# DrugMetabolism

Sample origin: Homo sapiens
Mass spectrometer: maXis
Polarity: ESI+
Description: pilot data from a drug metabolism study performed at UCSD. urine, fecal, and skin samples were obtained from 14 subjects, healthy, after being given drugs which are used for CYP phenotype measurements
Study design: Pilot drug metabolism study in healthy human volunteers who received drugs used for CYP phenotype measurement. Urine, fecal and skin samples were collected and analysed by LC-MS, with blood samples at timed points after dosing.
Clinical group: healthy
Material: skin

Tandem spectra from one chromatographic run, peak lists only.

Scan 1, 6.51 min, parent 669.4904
strong (>30%): 667.550 669.494
medium (5-30%): 87.038 99.075 108.083 117.087 137.103 166.126 175.130 186.122 195.150 215.149 233.172 365.132 389.255 447.295 505.340 666.480

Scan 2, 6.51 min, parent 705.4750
strong (>30%): 365.139 705.475
medium (5-30%): 99.074 115.110 155.105 166.127 173.154 206.123 228.198 279.693 282.253 283.268 307.264 366.143 702.463 702.506 702.556 703.508

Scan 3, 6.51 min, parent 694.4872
strong (>30%): 81.026 99.078 101.092 115.108 117.088 137.106 173.150 185.130 214.156 273.192 283.266 309.107 330.246 389.250 447.288 543.397 691.490 692.476

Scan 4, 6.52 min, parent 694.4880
strong (>30%): 99.076 101.091 115.109 166.127 173.152 175.130 185.134 214.151 243.173 244.166 250.167 322.198 447.296 621.411 647.418 691.507 692.130 692.518

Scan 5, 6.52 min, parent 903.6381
strong (>30%): 903.636
medium (5-30%): 309.284 899.680 900.681 901.700
weak (<5%): 157.095 166.127 205.098 218.191 227.199 329.169 369.073 484.375 899.612 899.952 900.617 901.584 901.621

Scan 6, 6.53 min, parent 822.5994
strong (>30%): 108.083 117.087 137.104 175.132 233.172 262.197 291.218
medium (5-30%): 87.040 99.076 115.110 157.121 159.136 166.124 173.154 195.146 291.716 367.276 407.295

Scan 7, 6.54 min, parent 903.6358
strong (>30%): 903.638
medium (5-30%): 899.676 901.688
weak (<5%): 101.090 212.024 227.160 227.201 255.243 310.280 387.708 433.224 437.667 447.290 504.330 899.755 900.623 900.681 901.126

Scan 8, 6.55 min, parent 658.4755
strong (>30%): 101.093 115.108 117.087 173.152 174.156 175.128 185.131 214.154 272.195
medium (5-30%): 81.026 233.174 243.181 371.243 411.365 551.321 655.478 655.527 655.957

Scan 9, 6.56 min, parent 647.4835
strong (>30%): 115.108 117.087 173.152 175.132 233.174 337.106
medium (5-30%): 99.076 101.093 166.125 172.023 174.149 176.133 203.164 283.260 291.216 644.529 645.454 645.525

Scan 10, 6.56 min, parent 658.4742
strong (>30%): 81.026 115.108 117.086 173.153 185.133 214.154 231.196 243.174
medium (5-30%): 174.156 175.128 233.175 272.195 272.700 289.234 371.242 487.336 543.396 601.424

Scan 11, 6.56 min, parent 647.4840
strong (>30%): 115.070 115.108 117.088 173.152 175.131 233.173 337.104
medium (5-30%): 101.093 108.082 174.140 203.163 231.195 291.215 338.111 349.256 371.257 407.299 645.468

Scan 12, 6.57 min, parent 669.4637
strong (>30%): 669.467
medium (5-30%): 117.087 137.105 175.134 666.986 667.491 667.551
weak (<5%): 87.038 108.077 157.123 166.126 185.132 206.136 233.176 243.178 291.217 505.331 666.537
